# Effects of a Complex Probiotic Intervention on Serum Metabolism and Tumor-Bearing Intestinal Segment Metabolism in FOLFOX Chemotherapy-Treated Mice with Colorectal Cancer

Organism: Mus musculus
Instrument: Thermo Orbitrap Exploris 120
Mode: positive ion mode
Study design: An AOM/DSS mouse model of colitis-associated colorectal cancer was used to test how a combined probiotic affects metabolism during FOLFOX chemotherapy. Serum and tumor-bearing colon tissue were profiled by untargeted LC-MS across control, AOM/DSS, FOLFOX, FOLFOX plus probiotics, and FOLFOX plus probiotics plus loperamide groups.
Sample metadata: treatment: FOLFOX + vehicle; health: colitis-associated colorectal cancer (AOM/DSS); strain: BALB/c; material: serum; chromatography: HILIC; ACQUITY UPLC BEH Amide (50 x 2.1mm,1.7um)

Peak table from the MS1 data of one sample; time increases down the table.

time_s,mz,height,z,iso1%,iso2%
37,190.143,6.6e5,-,-,-
38,81.731,3.1e6,-,-,-
38,720.590,2.9e6,1,51,-
38,720.554,2.7e6,1,41,-
38,564.360,1.7e6,-,-,-
38,743.545,1.4e6,-,-,-
38,754.572,1.3e6,-,-,-
38,81.842,8.4e5,-,-,-
38,81.395,8.4e5,-,-,-
38,608.387,1.4e6,-,-,-
38,718.575,1.4e6,-,-,-
38,700.526,1.2e6,-,-,-
38,702.541,9.4e5,-,-,-
39,776.573,2.2e6,-,-,-
39,740.520,2.0e6,-,-,-
39,86.096,1.8e6,-,-,-
39,398.761,1.6e6,2,26,-
39,750.604,1.4e6,-,-,-
39,742.535,1.2e6,-,-,-
39,652.409,9.3e5,-,-,-
39,800.577,8.4e5,-,-,-
39,90.091,8.2e5,-,-,-
39,450.805,7.5e5,-,-,-
40,774.563,2.1e6,1,47,-
40,830.567,6.1e5,-,-,-
40,848.615,5.9e5,-,-,-
40,585.288,4.8e5,-,-,-
40,366.336,4.7e5,-,-,-
40,409.183,4.3e5,-,-,-
40,521.337,4.0e5,-,-,-
40,150.058,2.0e6,-,-,-
40,718.537,1.6e6,-,-,-
40,529.529,1.5e6,1,35,-
40,573.555,1.2e6,-,-,-
40,826.598,9.0e5,1,62,-
40,497.235,5.7e5,-,-,-
40,701.558,5.6e5,-,-,-
40,78.175,5.4e5,-,-,-
40,840.646,3.8e5,-,-,-
40,772.072,2.9e5,-,-,-
40,300.202,1.9e5,-,-,-
41,86.060,2.2e6,-,-,-
41,822.605,1.5e6,1,55,-
41,780.588,5.7e5,1,38,-
41,309.109,4.6e5,-,-,-
41,412.778,4.4e5,-,-,-
41,258.279,4.4e5,-,-,-
41,617.583,4.4e5,-,-,-
41,852.608,3.4e5,-,-,-
41,429.373,3.4e5,-,-,-
41,370.367,3.4e5,-,-,-
41,870.657,3.3e5,-,-,-
41,414.337,3.3e5,-,-,-
41,333.206,2.7e5,-,-,-
41,854.624,2.5e5,-,-,-
41,159.008,2.2e5,-,-,-
41,129.102,1.8e5,-,-,-
41,111.537,1.4e5,-,-,-
42,802.592,1.8e6,1,55,-
42,274.274,1.6e6,1,18,-
42,866.625,1.4e6,1,58,-
42,836.549,6.2e5,1,49,-
42,749.527,5.8e5,-,-,-
42,99.092,5.8e5,-,-,-
42,242.284,4.9e5,-,-,-
42,838.559,4.1e5,-,-,-
42,689.557,3.6e5,-,-,-
42,918.608,3.0e5,-,-,-
42,113.071,2.8e5,-,-,-
42,400.305,2.7e5,-,-,-
42,310.222,2.5e5,-,-,-
42,241.093,2.3e5,-,-,-
42,839.635,2.3e5,-,-,-
42,89.843,2.2e5,-,-,-
42,200.034,1.8e5,-,-,-
42,672.525,1.8e5,-,-,-
42,111.092,1.6e5,-,-,-
42,842.625,1.2e6,1,43,-
42,99.055,5.1e5,-,-,-
42,864.574,3.5e5,-,-,-
42,318.300,3.2e5,-,-,-
42,433.284,2.8e5,-,-,-
42,755.575,2.3e5,-,-,-
42,112.059,1.8e5,-,-,-
42,660.512,1.8e5,-,-,-
42,128.071,1.6e5,-,-,-
42,91.618,1.3e5,-,-,-
43,72.081,3.8e5,-,-,-
43,146.060,3.0e5,-,-,-
43,163.042,2.5e5,-,-,-
43,464.283,2.0e5,-,-,-
43,187.225,1.8e5,-,-,-
43,399.246,1.7e5,-,-,-
44,758.641,1.0e6,-,-,-
44,795.571,7.0e5,-,-,-
44,300.290,6.8e5,-,-,-
44,767.541,3.9e5,-,-,-
44,401.262,3.1e5,2,46,-
44,97.076,2.9e5,-,-,-
44,526.431,2.9e5,-,-,-
44,102.091,2.5e5,-,-,-
44,169.076,2.4e5,-,-,-
44,101.071,2.3e5,-,-,-
44,219.095,2.0e5,-,-,-
44,482.293,1.9e5,-,-,-
44,85.076,1.8e5,-,-,-
44,279.093,1.6e5,-,-,-
44,291.113,1.1e5,-,-,-
44,226.180,1.5e6,1,12,-
44,244.191,1.4e6,-,-,-
44,108.056,1.4e6,-,-,-
44,122.071,6.9e5,-,-,-
44,173.071,6.8e5,-,-,-
44,246.097,4.9e5,-,-,-
44,511.303,4.5e5,-,-,-
44,627.534,4.0e5,-,-,-
44,137.071,3.8e5,-,-,-
44,198.185,3.7e5,-,-,-
44,465.286,3.6e5,-,-,-
44,180.175,3.3e5,-,-,-
44,191.023,3.1e5,-,-,-
44,266.172,3.0e5,-,-,-
44,421.259,2.8e5,-,-,-
44,628.537,2.6e5,-,-,-
44,379.249,2.6e5,-,-,-
44,584.473,2.5e5,-,-,-
44,795.069,2.2e5,-,-,-
44,147.055,2.0e5,-,-,-
44,126.055,2.0e5,-,-,-
44,556.442,2.0e5,-,-,-
44,496.421,1.8e5,-,-,-
44,135.044,1.8e5,-,-,-
44,88.051,1.8e5,-,-,-
44,566.514,1.5e5,-,-,-
44,221.092,1.3e5,-,-,-
45,111.055,2.9e6,-,-,-
45,125.071,2.1e6,-,-,-
45,500.304,5.8e5,-,-,-
45,266.186,4.3e5,-,-,-
45,251.077,3.2e5,-,-,-
45,443.272,3.2e5,-,-,-
45,130.086,3.0e5,-,-,-
45,611.185,2.8e5,-,-,-
45,167.093,2.5e5,-,-,-
45,140.082,2.5e5,-,-,-
45,423.276,2.5e5,-,-,-
45,137.046,2.0e5,-,-,-
45,286.090,1.9e5,-,-,-
45,536.165,1.5e5,-,-,-
46,102.128,2.3e6,-,-,-
46,517.330,3.0e5,-,-,-
46,132.102,2.9e5,-,-,-
46,685.203,2.6e5,-,-,-
46,124.087,2.3e5,-,-,-
46,100.112,1.9e5,-,-,-
46,143.081,1.9e5,-,-,-
46,245.095,3.6e5,-,-,-
46,181.097,3.3e5,-,-,-
46,570.458,3.1e5,1,42,-
46,344.316,2.9e5,-,-,-
46,199.180,2.3e5,-,-,-
46,174.128,1.9e5,-,-,-
46,438.379,1.3e5,-,-,-
46,644.495,1.1e5,-,-,-
47,171.149,7.9e5,-,-,-
47,177.066,4.7e5,-,-,-
47,272.186,4.6e5,-,-,-
47,87.624,3.9e5,-,-,-
47,158.060,3.6e5,-,-,-
47,327.201,2.8e5,-,-,-
47,105.066,2.1e5,-,-,-
47,413.337,1.8e5,-,-,-
47,211.119,1.8e5,-,-,-
47,465.787,1.6e5,-,-,-
47,150.055,1.5e5,-,-,-
47,806.494,1.5e5,-,-,-
47,867.543,1.2e5,-,-,-
47,133.079,1.2e5,-,-,-
47,925.509,1.2e5,-,-,-
48,770.482,3.3e5,1,56,-
48,881.504,2.4e5,1,44,-
48,883.516,1.6e5,-,-,-
48,282.120,1.5e5,-,-,-
48,818.630,1.5e5,-,-,-
48,821.646,1.4e5,-,-,-
48,89.071,1.4e5,-,-,-
48,423.777,1.3e5,-,-,-
48,280.162,1.2e5,-,-,-
48,615.487,1.1e5,-,-,-
48,109.059,9.3e4,-,-,-
48,186.222,1.1e6,-,-,-
48,139.050,4.8e5,-,-,-
48,445.288,2.9e5,2,53,-
48,385.306,2.8e5,-,-,-
48,411.322,2.3e5,-,-,-
48,167.081,2.0e5,-,-,-
48,144.102,9.7e4,-,-,-
49,191.082,2.4e5,-,-,-
49,909.535,1.8e5,-,-,-
49,400.305,1.2e5,-,-,-
